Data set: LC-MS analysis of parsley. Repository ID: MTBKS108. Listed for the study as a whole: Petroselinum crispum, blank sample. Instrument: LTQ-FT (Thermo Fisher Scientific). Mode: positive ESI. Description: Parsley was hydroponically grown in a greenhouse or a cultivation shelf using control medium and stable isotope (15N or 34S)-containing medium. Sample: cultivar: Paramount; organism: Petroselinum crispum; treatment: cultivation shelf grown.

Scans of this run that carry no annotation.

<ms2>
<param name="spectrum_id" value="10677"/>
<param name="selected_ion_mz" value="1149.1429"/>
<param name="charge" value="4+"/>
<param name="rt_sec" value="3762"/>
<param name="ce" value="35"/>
<mass_to_charge>678.0056 686.6804 714.1332 762.7215 770.7329 771.6311 818.6309 819.8975 820.7043 827.4084 867.8345 876.8099 877.6843 904.9640 905.7570 912.4227 926.2990 927.1586 938.6014 953.7100 961.8770 962.6230 1334.0082 1334.7489 1335.5604 1358.2482 1370.2103 1371.0653 1419.7555 1420.5708 1469.4834 1470.4264 1525.9384 1526.8641 1610.0616 1674.3177</mass_to_charge>
<ab>3 5 8 4 10 4 5 6 4 28 5 32 8 5 8 7 35 6 6 4 37 14 4 100 67 5 33 33 44 28 33 5 16 7 7 3</ab>
</ms2>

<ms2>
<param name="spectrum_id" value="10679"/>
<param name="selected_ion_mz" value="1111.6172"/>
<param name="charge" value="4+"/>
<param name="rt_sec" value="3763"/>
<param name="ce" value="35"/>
<mass_to_charge>583.5042 591.9106 639.9866 648.6100 649.5635 684.4518 696.2842 697.1033 705.2502 706.1279 728.0635 737.2460 859.6805 860.8495 1013.1490 1013.9576 1051.1333 1069.6501 1182.7153 1188.3218 1295.8456 1296.9871 1363.9611 1364.7439 1365.5323 1408.8558 1409.9149 1410.9731 1414.1558 1471.0145 1487.0697 1518.6329 1519.3063 1520.1459 1575.7729 1632.4011</mass_to_charge>
<ab>2 5 6 12 3 2 6 2 27 6 1 2 4 3 21 6 3 2 2 2 2 2 4 14 5 8 6 4 3 1 3 21 100 46 8 2</ab>
</ms2>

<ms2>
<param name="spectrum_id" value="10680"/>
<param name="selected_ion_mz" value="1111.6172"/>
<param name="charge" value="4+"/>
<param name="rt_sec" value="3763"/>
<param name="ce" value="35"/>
<mass_to_charge>414.1154 460.4784 880.3641 918.9408 947.2410 950.3558 966.5833 973.7980 1029.0814 1037.9691 1069.6730 1093.6066</mass_to_charge>
<ab>23 54 13 23 72 72 89 27 66 100 70 20</ab>
</ms2>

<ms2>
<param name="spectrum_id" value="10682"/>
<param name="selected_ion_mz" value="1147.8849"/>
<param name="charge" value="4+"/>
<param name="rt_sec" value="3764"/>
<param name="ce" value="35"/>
<mass_to_charge>686.8318 714.1667 761.7841 770.4338 820.2383 827.1737 828.0525 855.9399 862.6294 867.5044 869.8055 876.7089 877.6582 905.7660 912.0067 926.3507 927.3046 938.1597 952.8240 953.6282 961.8081 962.6443 1334.3859 1335.2673 1370.0249 1370.9115 1419.7196 1420.5482 1421.5039 1468.8112 1469.6976 1525.7809 1526.5408 1582.9384 1609.6381 1610.3098</mass_to_charge>
<ab>5 5 3 8 4 14 4 3 4 3 7 20 7 5 5 25 7 3 4 3 44 6 21 100 10 40 17 24 3 3 25 8 6 4 6 5</ab>
</ms2>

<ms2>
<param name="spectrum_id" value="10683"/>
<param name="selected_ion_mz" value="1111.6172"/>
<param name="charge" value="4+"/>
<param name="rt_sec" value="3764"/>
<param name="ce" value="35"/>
<mass_to_charge>535.5255 582.8893 592.0770 592.9675 639.8632 640.8098 648.7191 649.6708 696.3407 697.1437 705.2430 706.1119 737.5511 860.0620 1012.9681 1013.6567 1014.6299 1051.3157 1069.5435 1295.9832 1296.8536 1364.3527 1365.3219 1366.4392 1409.0125 1409.9713 1410.9635 1487.5300 1488.3146 1518.9156 1519.9623 1521.2157 1576.1793 1577.0953 1632.7213</mass_to_charge>
<ab>2 1 4 2 3 1 12 3 4 3 17 8 2 4 3 15 1 4 1 1 1 4 11 1 4 3 3 2 1 17 100 5 5 2 1</ab>
</ms2>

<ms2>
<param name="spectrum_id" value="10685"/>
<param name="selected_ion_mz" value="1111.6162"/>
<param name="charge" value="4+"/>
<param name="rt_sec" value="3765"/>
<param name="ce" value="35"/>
<mass_to_charge>591.7567 592.6096 634.5664 639.8041 648.5872 649.4889 684.3282 691.4458 696.2101 697.1283 704.9644 705.6055 737.1555 859.5708 860.2355 1012.8264 1013.5010 1050.9272 1069.5895 1070.7390 1295.6836 1296.8828 1364.2382 1365.0038 1408.7712 1409.8751 1410.8898 1413.6866 1487.2245 1518.6281 1519.3119 1520.1141 1521.0211 1551.1647 1575.6979 1576.6049</mass_to_charge>
<ab>4 2 1 5 14 2 2 2 4 2 14 20 2 2 3 4 17 6 2 1 3 2 8 10 6 5 2 3 3 21 100 38 1 2 7 2</ab>
</ms2>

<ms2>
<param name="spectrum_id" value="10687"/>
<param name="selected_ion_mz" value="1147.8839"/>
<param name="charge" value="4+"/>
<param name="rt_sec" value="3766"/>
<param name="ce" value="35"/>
<mass_to_charge>557.0545 669.7351 693.3873 819.0157 842.0037 853.5176 1076.5100 1111.2456 1113.1871 1123.5948 1138.5455 1139.5693 1307.0532</mass_to_charge>
<ab>28 14 23 11 50 54 77 20 58 67 81 64 100</ab>
</ms2>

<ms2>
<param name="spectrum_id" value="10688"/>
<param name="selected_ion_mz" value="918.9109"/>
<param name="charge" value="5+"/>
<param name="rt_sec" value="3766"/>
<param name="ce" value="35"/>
<mass_to_charge>622.9032 677.2562 686.5932 705.0983 713.9097 742.9201 761.6004 770.4025 817.7613 818.3784 827.1139 848.0823 856.6801 867.8109 876.8484 890.1877 900.5204 926.5406 938.5204 946.9446 952.6237 961.8952 979.6748 994.5482 995.4329 1017.3276 1044.4440 1045.7268 1137.3838 1138.2601 1185.3951 1193.8694 1334.3593 1335.0781 1370.4446 1419.4778</mass_to_charge>
<ab>28 22 100 34 25 39 46 39 29 23 64 20 53 86 96 31 38 47 46 20 24 82 20 32 51 21 40 34 64 21 22 24 44 34 22 23</ab>
</ms2>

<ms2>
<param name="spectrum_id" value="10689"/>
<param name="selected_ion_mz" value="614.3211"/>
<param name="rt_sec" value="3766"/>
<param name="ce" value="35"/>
<mass_to_charge>239.0939 281.3230 287.6989 346.1778 377.0546 385.0217 409.2304 410.4641 413.2964 414.3097 415.4564 428.8398 431.2369 432.1213 441.3452 442.4926 467.6768 513.1734 540.5876 544.2285 552.0406 552.8515 556.1027 567.3958 568.5377 569.5840 571.5309 577.6727 581.4269 583.4123 585.7366 592.1912 595.3459 596.4299 597.2663 604.7180</mass_to_charge>
<ab>12 16 10 12 12 12 10 10 46 13 12 15 9 12 39 13 27 9 10 17 15 15 13 17 10 48 18 17 10 10 15 11 30 100 13 30</ab>
</ms2>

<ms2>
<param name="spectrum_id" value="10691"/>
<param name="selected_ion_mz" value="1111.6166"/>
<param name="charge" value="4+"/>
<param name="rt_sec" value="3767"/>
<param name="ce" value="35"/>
<mass_to_charge>526.4746 535.2946 592.0873 634.7320 639.7156 640.5759 648.6199 649.5501 696.0896 696.9984 704.8823 705.6696 706.4976 737.3998 859.7708 860.5259 1012.7590 1013.5308 1050.9896 1069.5160 1070.5978 1236.0815 1296.7555 1364.6639 1365.7247 1408.8411 1409.9363 1410.8940 1414.0031 1519.2982 1520.1455 1521.3009 1551.8066 1575.3395 1575.9460 1576.7013</mass_to_charge>
<ab>1 1 5 1 2 2 16 2 3 2 13 20 1 1 4 3 3 20 5 1 2 1 2 16 5 6 6 4 1 100 57 2 1 1 7 3</ab>
</ms2>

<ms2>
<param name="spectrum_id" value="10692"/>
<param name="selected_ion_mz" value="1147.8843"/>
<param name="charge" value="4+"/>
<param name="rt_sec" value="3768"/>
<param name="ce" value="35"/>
<mass_to_charge>497.4043 584.1785 599.1427 612.3981 637.8548 659.5823 709.4677 748.3735 774.4283 815.6509 825.3521 842.3102 896.5057 985.3109 1024.5194 1035.2672 1091.3521 1111.5071 1115.7887 1129.6249 1163.6963 1467.2728</mass_to_charge>
<ab>21 51 42 51 14 30 24 36 8 72 18 10 27 55 67 23 23 45 68 100 32 64</ab>
</ms2>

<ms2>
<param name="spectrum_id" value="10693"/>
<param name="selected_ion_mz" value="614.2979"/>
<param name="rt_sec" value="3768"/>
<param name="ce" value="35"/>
<mass_to_charge>271.2918 281.1915 307.1873 379.4505 394.4529 401.1522 412.3917 413.2092 414.3206 441.1708 442.2776 445.3056 446.2976 450.1090 459.4858 464.5540 467.2120 499.4789 526.2870 536.7123 542.7863 550.1118 552.9879 554.3809 560.4256 567.5453 569.5631 570.5262 577.3711 578.2596 581.1956 582.1833 583.3774 595.3372 596.2188 597.7816</mass_to_charge>
<ab>7 7 10 7 6 7 12 56 7 38 14 6 11 7 16 6 28 7 8 10 8 12 11 8 13 7 9 11 6 12 9 19 7 62 100 10</ab>
</ms2>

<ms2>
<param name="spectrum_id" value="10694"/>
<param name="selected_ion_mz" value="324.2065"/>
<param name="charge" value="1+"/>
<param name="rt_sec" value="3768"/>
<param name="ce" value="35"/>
<mass_to_charge>212.1046 268.1031 278.1796 306.2691</mass_to_charge>
<ab>3 100 2 4</ab>
</ms2>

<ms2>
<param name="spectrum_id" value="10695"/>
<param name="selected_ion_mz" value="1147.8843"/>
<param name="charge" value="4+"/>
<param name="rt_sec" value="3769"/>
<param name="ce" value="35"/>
<mass_to_charge>705.8540 713.8745 761.7101 770.3765 771.1833 818.2167 820.1083 827.2579 867.8431 869.6567 876.8694 877.6791 905.3254 906.5013 912.3031 913.2856 926.2965 927.2170 939.2225 952.8171 961.4672 962.2352 963.1149 1334.6290 1335.5133 1370.2646 1371.1288 1419.7318 1420.7529 1469.1033 1469.7595 1470.5369 1525.7328 1526.6423 1610.6516 1674.6619</mass_to_charge>
<ab>3 4 4 5 12 7 5 26 8 4 32 10 7 3 7 3 20 10 5 3 13 31 5 43 100 21 39 22 48 3 20 14 6 13 8 4</ab>
</ms2>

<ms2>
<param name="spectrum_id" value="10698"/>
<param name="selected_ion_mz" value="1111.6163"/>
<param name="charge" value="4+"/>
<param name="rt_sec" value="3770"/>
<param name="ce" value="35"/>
<mass_to_charge>583.0518 592.1462 639.7929 640.7444 648.6552 649.5377 696.2126 697.1254 704.8506 705.5754 737.2244 803.5675 860.2883 1013.0337 1013.6628 1050.9270 1051.5718 1070.0920 1295.7684 1296.8755 1364.2611 1365.1699 1408.9150 1409.8470 1410.9838 1414.6240 1471.2341 1487.0831 1487.8599 1518.8973 1519.4976 1520.1846 1551.5607 1575.7253 1576.5201 1633.0372</mass_to_charge>
<ab>2 6 4 3 29 5 8 4 19 37 3 3 7 12 30 6 4 3 3 4 11 24 9 12 5 3 2 3 2 48 100 92 4 9 6 3</ab>
</ms2>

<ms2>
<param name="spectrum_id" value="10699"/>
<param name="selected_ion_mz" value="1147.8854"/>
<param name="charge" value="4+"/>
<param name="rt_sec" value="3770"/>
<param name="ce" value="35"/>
<mass_to_charge>380.2656 452.5737 548.7014 692.8359 789.9735 833.1049 891.6953 949.6603 972.7141 982.3005 996.2135 1000.5974 1008.1479 1093.3374 1109.0535 1126.2118 1127.3994 1129.3752 1130.7690 1150.0988</mass_to_charge>
<ab>5 21 16 10 19 4 7 18 14 6 8 9 4 18 23 64 100 41 15 11</ab>
</ms2>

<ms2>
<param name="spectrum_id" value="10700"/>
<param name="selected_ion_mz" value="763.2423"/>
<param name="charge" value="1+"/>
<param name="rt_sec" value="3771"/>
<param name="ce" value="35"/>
<mass_to_charge>271.0864 313.0168 367.2084 383.1869 433.0983 475.2592 501.2210 515.2468 519.1611 589.5256 590.5132 621.4982 622.6907 651.2578 677.1011 713.2999 718.7797 719.6603 730.3861 731.4190 734.0361 744.5840 745.4742 751.5569</mass_to_charge>
<ab>100 1 1 1 4 2 2 4 54 9 2 21 3 2 6 1 3 2 17 3 1 1 5 1</ab>
</ms2>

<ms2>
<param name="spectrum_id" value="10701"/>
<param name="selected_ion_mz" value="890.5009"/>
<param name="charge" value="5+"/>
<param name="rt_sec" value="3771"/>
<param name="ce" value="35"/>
<mass_to_charge>583.4895 591.7347 634.4489 639.5825 640.4869 648.6437 673.2731 691.2535 696.0930 704.9092 705.6796 737.1220 785.9438 793.4738 850.3161 859.8973 907.3187 909.9534 988.7753 991.4761 1007.6962 1012.5219 1013.1956 1014.6658 1015.8635 1035.5317 1036.6113 1045.0730 1045.8142 1050.6697 1051.5624 1060.6604 1088.1763 1187.8972 1364.1771 1408.8306</mass_to_charge>
<ab>2 3 2 5 3 25 5 3 5 29 24 11 2 4 2 2 2 2 7 2 4 8 100 4 2 2 2 5 5 18 3 2 3 2 3 2</ab>
</ms2>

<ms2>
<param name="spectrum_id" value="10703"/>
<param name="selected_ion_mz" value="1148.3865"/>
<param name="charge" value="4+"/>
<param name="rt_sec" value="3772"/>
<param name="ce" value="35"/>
<mass_to_charge>605.4175 619.5258 621.7281 656.3553 714.1071 740.7189 763.6699 784.3881 825.6748 836.1084 855.4045 867.4099 869.5792 871.6177 883.8163 920.0905 925.9548 947.6969 953.8663 962.3047 980.5549 986.3776 992.5027 1050.3260 1078.5505 1125.8433 1334.5785 1344.4584 1370.1198 1408.6023 1419.4105 1468.6376 1469.4275 1566.9857 1674.1962 1824.0330</mass_to_charge>
<ab>11 8 16 22 15 8 24 10 17 10 8 20 21 27 9 11 53 15 10 11 10 13 10 35 15 36 100 11 40 10 79 18 11 14 12 8</ab>
</ms2>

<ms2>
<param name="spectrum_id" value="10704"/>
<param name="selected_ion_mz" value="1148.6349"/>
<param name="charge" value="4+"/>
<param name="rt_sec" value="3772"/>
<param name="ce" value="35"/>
<mass_to_charge>622.4386 686.6408 697.6793 713.9907 756.9017 763.6093 770.6207 818.0629 827.0630 827.7079 848.0773 855.6575 868.2355 869.3625 876.6581 905.1501 906.0031 912.4164 926.0018 926.8060 952.6519 961.6552 962.7264 1137.4434 1200.7712 1334.6052 1335.5645 1369.8514 1370.6237 1419.5619 1420.4314 1469.0848 1470.1190 1525.8397 1582.3658 1609.8077</mass_to_charge>
<ab>5 5 3 9 3 3 9 3 8 3 3 3 3 7 26 6 3 3 10 12 3 30 4 5 3 100 10 21 21 24 14 19 3 6 4 3</ab>
</ms2>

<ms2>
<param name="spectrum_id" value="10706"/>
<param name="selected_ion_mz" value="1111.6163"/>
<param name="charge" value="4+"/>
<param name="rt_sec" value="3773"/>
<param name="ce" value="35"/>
<mass_to_charge>583.1378 591.7476 592.5337 639.4241 640.1411 648.6252 649.5035 696.3154 705.2772 706.2118 737.3951 738.2812 859.4351 860.0704 860.7808 1012.9373 1013.6049 1050.8276 1051.6370 1070.6450 1295.8431 1296.8966 1364.2177 1365.1681 1408.8756 1409.8635 1410.9274 1414.2281 1487.6053 1518.9976 1519.8707 1521.3245 1575.4532 1576.3751 1577.2115 1632.6469</mass_to_charge>
<ab>1 4 3 2 1 13 4 5 23 7 2 1 2 2 2 4 14 2 3 2 1 2 6 12 5 6 2 1 2 39 100 2 2 4 1 1</ab>
</ms2>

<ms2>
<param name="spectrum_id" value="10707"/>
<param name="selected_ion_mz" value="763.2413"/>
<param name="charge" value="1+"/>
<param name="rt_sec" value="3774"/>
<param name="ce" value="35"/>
<mass_to_charge>271.0963 313.2016 433.1074 475.1290 501.2537 515.1832 519.2078 589.5960 621.4736 622.6484 677.0936 718.4847 719.3110 730.2967 731.3705 744.5134 745.3880</mass_to_charge>
<ab>100 2 4 4 1 6 53 3 18 4 8 1 2 12 4 2 5</ab>
</ms2>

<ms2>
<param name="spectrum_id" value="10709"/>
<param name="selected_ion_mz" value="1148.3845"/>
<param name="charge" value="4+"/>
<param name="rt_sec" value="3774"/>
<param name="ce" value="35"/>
<mass_to_charge>469.1368 623.1328 698.1102 714.0337 763.7274 770.4656 826.9795 839.1833 852.9343 863.0365 869.9307 876.3970 912.2609 913.1522 917.1582 920.2528 926.1093 926.7108 961.4720 984.2478 993.9456 1010.6696 1024.9099 1044.4406 1129.4939 1210.9240 1334.6237 1335.3278 1342.9423 1370.0649 1419.7623 1468.8427 1525.3729 1567.8920 1674.2179 1921.8459</mass_to_charge>
<ab>8 8 21 13 16 25 42 17 20 20 10 16 11 12 22 9 38 23 49 21 9 29 8 13 8 8 100 89 40 95 28 62 26 14 30 11</ab>
</ms2>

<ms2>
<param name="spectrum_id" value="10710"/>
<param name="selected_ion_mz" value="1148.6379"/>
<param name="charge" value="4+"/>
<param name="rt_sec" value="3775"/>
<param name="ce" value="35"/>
<mass_to_charge>622.3893 713.9130 714.6318 747.6011 761.7578 770.6254 818.3276 820.0626 826.9366 827.8643 857.1453 861.5022 862.7434 876.4938 877.3270 912.7161 926.1593 926.9343 938.5792 961.6012 962.5981 1334.5807 1335.4065 1370.1075 1371.0565 1419.5493 1420.5126 1469.0431 1470.0643 1525.4384 1526.2200 1583.1493 1609.6171 1610.5603 1673.5555 1674.3865</mass_to_charge>
<ab>10 8 6 4 7 7 4 7 15 7 4 4 6 39 6 4 29 4 4 45 8 100 29 50 11 52 11 33 9 15 11 4 7 4 9 4</ab>
</ms2>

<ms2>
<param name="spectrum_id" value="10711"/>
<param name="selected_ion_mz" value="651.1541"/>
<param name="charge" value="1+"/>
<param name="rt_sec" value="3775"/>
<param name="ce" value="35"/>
<mass_to_charge>271.0573 313.1757 403.2249 433.1857 475.1170 501.3360 519.0997 565.1722 607.2548 632.5335 633.3433</mass_to_charge>
<ab>100 2 2 6 3 1 62 7 1 1 2</ab>
</ms2>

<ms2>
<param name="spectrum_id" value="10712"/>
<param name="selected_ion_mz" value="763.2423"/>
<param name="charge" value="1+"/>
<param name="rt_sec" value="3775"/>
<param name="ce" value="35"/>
<mass_to_charge>271.1042 313.0540 337.3130 344.9030 433.1969 475.2596 483.1617 497.3797 501.2827 515.3704 519.2342 589.5086 590.6149 621.5368 622.5711 677.2908 718.6139 719.3630 727.4704 730.4700 731.6088 744.5180 745.2872</mass_to_charge>
<ab>100 2 1 1 5 4 1 1 2 4 64 6 1 22 6 9 5 2 2 14 2 2 2</ab>
</ms2>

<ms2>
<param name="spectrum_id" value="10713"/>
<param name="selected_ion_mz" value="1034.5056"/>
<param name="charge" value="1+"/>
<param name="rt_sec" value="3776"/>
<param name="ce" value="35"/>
<mass_to_charge>308.2115 310.0591 322.8971 354.3877 518.8948 632.4226 739.5464 764.4096 794.0555 817.4390 818.6837 835.9844 836.6663 845.1770 854.2910 869.6497 884.8689 887.6011 904.9830 930.5133 945.9755 949.7050 980.2767 989.0918 990.2572 997.8022 998.4257 1015.8435 1016.5144 1026.5067</mass_to_charge>
<ab>1 1 2 1 5 1 2 1 2 2 2 1 10 3 6 5 1 2 2 5 2 1 5 1 2 6 60 20 100 1</ab>
</ms2>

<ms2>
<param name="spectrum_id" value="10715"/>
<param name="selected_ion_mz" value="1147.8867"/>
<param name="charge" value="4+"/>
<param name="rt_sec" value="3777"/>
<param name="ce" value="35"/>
<mass_to_charge>570.6016 726.2699 761.6537 775.2627 793.3035 813.0293 820.0857 827.1107 848.3082 868.1124 876.6042 911.7603 925.9249 939.0367 961.5729 962.2828 1117.3511 1129.0033 1129.9644 1130.5988 1251.9324 1283.0129 1320.8370 1334.4254 1335.3824 1339.8240 1369.9541 1370.7357 1413.7274 1419.2842 1420.1654 1469.1407 1470.4536 1525.7758 1609.1907 1752.0936</mass_to_charge>
<ab>5 35 5 10 9 9 5 13 9 9 23 6 41 7 79 5 8 9 17 4 29 8 8 100 9 13 58 12 6 14 5 33 15 6 6 13</ab>
</ms2>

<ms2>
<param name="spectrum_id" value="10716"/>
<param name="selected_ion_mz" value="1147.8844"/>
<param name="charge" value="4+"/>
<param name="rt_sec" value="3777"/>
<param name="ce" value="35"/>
<mass_to_charge>657.3589 678.4675 713.8660 714.7761 763.4745 764.3801 770.4973 771.6528 812.1732 813.0379 820.0045 821.4568 827.0760 848.5786 855.6716 867.3894 876.6097 877.3787 905.0167 912.3114 926.3563 938.2003 961.7653 1182.8693 1326.4236 1334.5018 1335.4572 1369.9095 1370.7836 1419.6893 1420.5320 1469.1567 1469.9640 1525.5985 1582.7589 1673.8680</mass_to_charge>
<ab>3 4 5 3 4 3 9 3 3 3 7 3 18 3 4 3 10 5 4 4 27 3 46 3 2 100 23 20 17 31 7 10 7 8 6 3</ab>
</ms2>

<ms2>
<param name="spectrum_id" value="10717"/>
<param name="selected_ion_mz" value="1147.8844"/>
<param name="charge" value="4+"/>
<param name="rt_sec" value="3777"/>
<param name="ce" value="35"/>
<mass_to_charge>617.5806 697.8091 698.4446 802.5543 823.4191 860.1300 867.3909 902.5778 919.4222 923.8676 929.2826 935.8062 957.7806 967.4404 971.6884 973.7510 982.9924 995.4995 1014.2948 1049.0803 1058.0723 1088.3093 1094.4241 1104.3567 1111.6416 1113.8123 1130.0739 1366.3868 1370.6466 1371.3107 1665.5275</mass_to_charge>
<ab>26 11 27 14 14 8 88 24 34 11 26 6 100 41 21 12 14 9 30 81 26 20 31 19 52 19 39 30 40 35 41</ab>
</ms2>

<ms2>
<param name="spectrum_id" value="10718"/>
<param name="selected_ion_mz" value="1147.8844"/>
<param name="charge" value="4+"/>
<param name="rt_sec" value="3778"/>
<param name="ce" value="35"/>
<mass_to_charge>714.1879 761.5928 762.4719 770.5858 818.2000 820.1331 827.1976 867.8970 869.7814 876.7822 903.4266 905.3333 912.8408 917.8359 926.2670 927.1151 938.9846 953.1212 961.7772 962.5214 963.1676 1121.8828 1122.5956 1334.2740 1335.0001 1335.9757 1369.8107 1370.4990 1371.1975 1419.2920 1419.9938 1469.1711 1469.9750 1470.5756 1526.0284 1609.6406</mass_to_charge>
<ab>8 5 5 22 5 5 25 6 6 34 4 5 4 4 28 6 4 6 55 7 4 4 4 44 100 13 17 48 12 6 48 37 5 4 12 7</ab>
</ms2>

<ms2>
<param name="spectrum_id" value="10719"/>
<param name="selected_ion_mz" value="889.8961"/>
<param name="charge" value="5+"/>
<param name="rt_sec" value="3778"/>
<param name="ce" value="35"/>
<mass_to_charge>271.2331 519.2953 583.4868 591.7496 592.3964 605.0967 639.6060 648.5570 696.0548 696.6721 704.9646 705.5988 737.1494 783.0451 793.7189 810.5496 823.5555 845.4880 859.4702 870.9164 872.4748 988.4104 989.2043 1007.5087 1012.8846 1014.0250 1014.8247 1015.9631 1045.1703 1050.6267 1051.2921 1088.3330 1094.8102 1187.9504 1364.2141 1408.7832</mass_to_charge>
<ab>3 3 2 8 4 3 3 17 5 4 32 8 11 2 10 3 2 2 4 2 3 3 5 2 100 4 2 3 6 15 7 6 3 5 12 4</ab>
</ms2>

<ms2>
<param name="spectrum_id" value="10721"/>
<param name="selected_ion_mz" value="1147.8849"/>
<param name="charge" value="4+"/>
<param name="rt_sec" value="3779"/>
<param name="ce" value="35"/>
<mass_to_charge>527.4216 535.5045 610.5341 653.5095 663.4148 697.3570 755.0295 761.6367 769.3214 807.4803 817.1887 819.1230 881.5938 921.3057 930.1702 947.5822 952.5659 961.5804 965.6260 983.5333 1000.7623 1011.8906 1015.4054 1061.5454 1066.8972 1088.0337 1112.4282 1119.7469 1129.5873 1333.4344 1334.4850 1419.2418</mass_to_charge>
<ab>10 5 24 15 17 6 9 33 37 4 10 32 12 12 22 22 19 100 5 4 27 10 45 9 13 21 29 13 26 21 28 36</ab>
</ms2>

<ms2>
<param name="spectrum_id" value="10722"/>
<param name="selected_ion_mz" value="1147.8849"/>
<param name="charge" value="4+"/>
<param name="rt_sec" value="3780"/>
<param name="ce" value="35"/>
<mass_to_charge>686.6732 705.0732 713.8038 761.8356 770.5389 813.0010 818.3536 820.8334 827.1426 867.8038 869.5168 870.2915 876.7489 877.6885 905.5350 926.2571 953.5526 961.8002 962.6929 1301.8940 1334.3815 1335.1122 1358.3340 1370.1632 1371.1088 1419.6466 1420.4717 1468.8693 1469.4783 1470.1874 1525.7279 1526.5872 1582.2767 1609.7500 1610.5446 1673.7928</mass_to_charge>
<ab>8 5 4 5 15 4 6 4 24 6 4 4 40 3 8 32 5 50 5 4 48 100 5 59 19 37 20 13 24 6 21 7 5 5 5 4</ab>
</ms2>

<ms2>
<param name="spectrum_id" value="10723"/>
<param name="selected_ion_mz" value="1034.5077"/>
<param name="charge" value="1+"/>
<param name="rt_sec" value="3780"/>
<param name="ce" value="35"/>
<mass_to_charge>374.2655 443.3923 503.7487 517.5240 705.9657 800.3838 836.5422 852.7029 854.4113 856.2429 872.4553 875.3960 887.6394 905.1842 930.3269 948.2528 980.4779 983.1936 990.0728 998.3684 1016.3003</mass_to_charge>
<ab>1 1 1 2 1 1 6 1 5 2 1 3 2 1 3 1 3 1 2 59 100</ab>
</ms2>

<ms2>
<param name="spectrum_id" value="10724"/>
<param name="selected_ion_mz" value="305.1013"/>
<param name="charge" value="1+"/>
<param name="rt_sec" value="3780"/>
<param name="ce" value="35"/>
<mass_to_charge>203.0031 286.2428 287.1881</mass_to_charge>
<ab>100 1 2</ab>
</ms2>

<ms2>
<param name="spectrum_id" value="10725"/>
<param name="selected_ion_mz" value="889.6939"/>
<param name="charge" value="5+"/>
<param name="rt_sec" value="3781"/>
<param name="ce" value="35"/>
<mass_to_charge>512.0775 592.3036 623.5634 648.6363 667.2325 673.1779 691.0508 696.1808 705.0189 705.9964 737.1583 779.7214 792.5522 793.8284 817.9446 823.2956 859.6113 860.4271 871.2095 910.0349 980.4212 988.7018 991.4501 1007.4890 1012.8932 1013.7602 1014.5403 1045.2612 1050.6244 1060.8185 1087.8914 1188.3368 1364.0131 1409.2697 1413.2173 1519.0397</mass_to_charge>
<ab>3 7 4 17 3 3 4 6 50 7 24 5 5 8 4 3 4 3 7 4 4 21 10 7 100 10 5 7 13 4 14 5 19 5 4 6</ab>
</ms2>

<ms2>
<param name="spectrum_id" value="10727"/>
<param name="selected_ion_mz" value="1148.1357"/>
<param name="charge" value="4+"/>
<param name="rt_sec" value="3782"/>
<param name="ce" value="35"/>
<mass_to_charge>389.6555 661.5862 681.7170 697.0417 751.3418 774.2228 798.9285 823.2979 837.3953 841.2013 842.6165 853.3752 864.5966 926.5940 971.1071 981.6232 985.3531 1029.4213 1055.6752 1061.3894 1068.8678 1071.3629 1072.5800 1115.6127 1125.7288 1325.8759 1334.5289 1369.9922 1419.9182 1469.9945 1534.5447 1588.9077</mass_to_charge>
<ab>7 14 7 37 70 24 19 27 40 6 8 8 13 100 11 12 17 6 23 29 38 11 72 11 55 49 42 25 42 18 35 22</ab>
</ms2>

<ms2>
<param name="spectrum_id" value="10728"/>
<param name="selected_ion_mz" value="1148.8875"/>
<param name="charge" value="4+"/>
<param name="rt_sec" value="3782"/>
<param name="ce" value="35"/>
<mass_to_charge>686.7528 714.0381 763.0646 770.5986 771.5667 818.3582 820.2037 827.1428 862.8247 867.6290 869.4719 876.6970 905.1514 912.1870 925.9520 926.6444 938.2782 961.4905 962.1951 1334.7067 1335.4368 1357.6300 1358.4335 1370.1315 1370.9558 1419.2914 1419.9833 1420.7173 1469.3448 1470.4796 1525.7003 1526.4318 1527.0421 1582.2880 1609.7594 1673.5720</mass_to_charge>
<ab>3 4 4 19 4 6 9 19 4 5 5 28 5 6 15 18 7 24 24 100 29 7 4 33 18 8 44 9 32 5 15 4 4 3 9 5</ab>
</ms2>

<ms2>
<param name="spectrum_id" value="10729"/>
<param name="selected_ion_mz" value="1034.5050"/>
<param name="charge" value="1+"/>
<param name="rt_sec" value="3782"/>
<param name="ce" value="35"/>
<mass_to_charge>366.0973 581.5947 595.1641 832.6300 836.3975 854.5420 855.2042 870.5347 871.7577 887.3986 889.9872 980.6030 998.4009 1013.7371 1015.4226 1016.5275</mass_to_charge>
<ab>1 1 1 1 2 2 1 1 1 2 1 3 44 3 5 100</ab>
</ms2>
